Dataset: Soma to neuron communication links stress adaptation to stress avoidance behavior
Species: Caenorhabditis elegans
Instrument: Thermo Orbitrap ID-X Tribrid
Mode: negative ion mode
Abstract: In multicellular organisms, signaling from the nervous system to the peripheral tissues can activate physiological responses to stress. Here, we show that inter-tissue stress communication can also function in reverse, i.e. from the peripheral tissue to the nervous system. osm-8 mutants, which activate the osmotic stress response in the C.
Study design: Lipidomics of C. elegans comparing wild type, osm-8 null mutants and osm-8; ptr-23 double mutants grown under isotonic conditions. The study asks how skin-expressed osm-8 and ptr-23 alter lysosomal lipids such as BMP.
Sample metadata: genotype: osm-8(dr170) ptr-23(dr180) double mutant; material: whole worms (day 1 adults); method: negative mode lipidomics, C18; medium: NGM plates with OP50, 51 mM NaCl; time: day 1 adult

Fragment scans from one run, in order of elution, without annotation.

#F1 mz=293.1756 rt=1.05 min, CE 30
59.0138	21
71.0137	7
192.1155	5
193.1596	45
220.1468	25
221.1545	79
233.1032	16
236.1052	100
236.1368	2
237.1093	2
249.1852	23
277.0385	3
293.1768	38

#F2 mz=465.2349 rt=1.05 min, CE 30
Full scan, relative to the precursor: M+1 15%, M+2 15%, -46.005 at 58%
61.9885	28
103.9632	24
459.2918	20
465.2343	100

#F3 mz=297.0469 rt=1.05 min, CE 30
163.0334	100
177.0495	50
178.0005	16
215.0916	23
279.0973	31
297.0495	57

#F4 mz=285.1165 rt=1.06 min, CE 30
59.0138	91
79.9573	80
143.9014	100
267.1969	26
285.1187	59

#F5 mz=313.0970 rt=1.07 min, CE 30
53.9619	6
59.0139	26
79.9572	58
80.9650	7
91.0218	8
143.9013	100
144.9102	10
214.0782	5
236.1719	6
255.1943	6
295.0694	19
295.2274	9
313.0937	31

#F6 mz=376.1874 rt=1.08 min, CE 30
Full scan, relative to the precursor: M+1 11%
59.0138	20
61.9883	38
88.8938	11
97.9634	14
142.0257	75
155.0343	34
220.1470	42
221.1559	18
284.9739	16
294.0719	15
358.9944	37
360.0126	67
376.1882	100

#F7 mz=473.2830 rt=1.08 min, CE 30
59.0139	100
473.2815	1

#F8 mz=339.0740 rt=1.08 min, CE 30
87.0088	10
153.9676	11
163.0337	100
185.2336	10
300.0689	8
300.8003	8

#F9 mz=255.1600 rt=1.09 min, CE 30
50.9736	47
57.0345	53
59.0140	59
87.0085	72
112.9025	52
127.9000	61
173.0445	74
211.1317	68
211.1707	53
255.1622	100

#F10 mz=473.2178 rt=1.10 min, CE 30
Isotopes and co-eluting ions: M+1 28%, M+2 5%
59.0139	100

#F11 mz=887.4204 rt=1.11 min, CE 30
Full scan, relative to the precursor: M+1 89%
146.2513	94
306.6068	85
588.3071	96
663.9248	100

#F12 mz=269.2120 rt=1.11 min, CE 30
66.9064	11
269.2127	100

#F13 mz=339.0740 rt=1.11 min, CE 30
339.0741	36
339.2064	20
339.2922	100
514.8342	10
2121.1572	11

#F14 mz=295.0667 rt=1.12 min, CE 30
59.0139	14
97.1040	4
109.9639	5
206.9970	5
213.1500	6
222.8216	5
295.0689	100

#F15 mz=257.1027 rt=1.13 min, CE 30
59.0138	29
87.0087	36
117.1338	19
153.0936	29
155.0715	22
187.9389	21
239.1656	29
257.1058	100

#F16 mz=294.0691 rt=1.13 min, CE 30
59.0138	13
193.1590	8
194.1626	7
214.1113	2
220.1468	4
221.1540	18
222.1575	10
234.1030	7
236.1056	17
237.1095	12
249.1851	4
250.1889	3
294.0705	100

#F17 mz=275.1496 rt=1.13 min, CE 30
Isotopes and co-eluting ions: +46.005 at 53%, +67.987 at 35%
59.0139	100
73.0292	31
87.0088	60
143.0716	55
247.1792	26
275.1528	78

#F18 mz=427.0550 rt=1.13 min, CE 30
59.0138	72
61.9883	9
74.0887	10
205.1605	41
231.2379	9
367.0880	13
427.0574	100

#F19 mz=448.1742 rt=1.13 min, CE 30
59.0140	7
61.9882	100
111.0464	5
163.8749	5
171.0065	5
191.1385	5
278.0807	5
339.7069	5

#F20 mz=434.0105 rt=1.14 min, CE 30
57.0807	1
59.0138	9
61.9884	6
87.0089	2
247.3024	1
277.7322	1
284.9747	6
285.9742	9
326.9901	1
374.2447	100
397.4648	1
417.9817	2
434.0130	8

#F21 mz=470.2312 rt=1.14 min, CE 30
59.0139	24
61.9884	100
96.1148	20
98.1337	18
134.1467	19
177.0719	21
214.0490	38
224.7594	26
470.2343	57

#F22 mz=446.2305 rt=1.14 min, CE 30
59.0138	100
61.9883	13
63.9593	10
152.9960	12
171.0067	22
225.0071	11
285.9766	16
354.0390	14
356.1725	36
386.1842	20
428.0571	58
429.0534	15
446.2318	85

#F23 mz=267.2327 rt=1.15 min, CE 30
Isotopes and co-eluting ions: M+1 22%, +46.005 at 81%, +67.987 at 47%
267.1152	8
267.1535	9
267.1979	7
267.2328	100

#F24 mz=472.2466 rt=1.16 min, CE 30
59.0138	100
78.9591	1
152.9960	1
171.0066	2
472.2463	6

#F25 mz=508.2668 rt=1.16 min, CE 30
59.0139	23
61.9880	100
253.2232	20
284.9739	98
285.9761	70
293.2133	94
401.8826	21

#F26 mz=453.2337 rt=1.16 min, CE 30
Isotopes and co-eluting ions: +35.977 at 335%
57.0347	59
59.0139	100
61.9885	70
87.0088	32
113.0609	35

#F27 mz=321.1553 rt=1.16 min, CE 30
59.0138	72
97.0659	42
99.0089	100
113.0613	45
221.1538	42

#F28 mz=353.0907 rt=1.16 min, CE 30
59.0139	100
69.0175	26
293.0710	34
305.8620	27
309.2444	31

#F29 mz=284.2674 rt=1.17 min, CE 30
52.0644	10
59.0139	34
99.0465	10
202.0261	16
284.2672	100

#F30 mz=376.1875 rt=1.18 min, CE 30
59.0138	42
61.9883	35
87.0090	33
142.0257	50
155.0341	22
210.9876	24
316.1467	29
376.1882	100
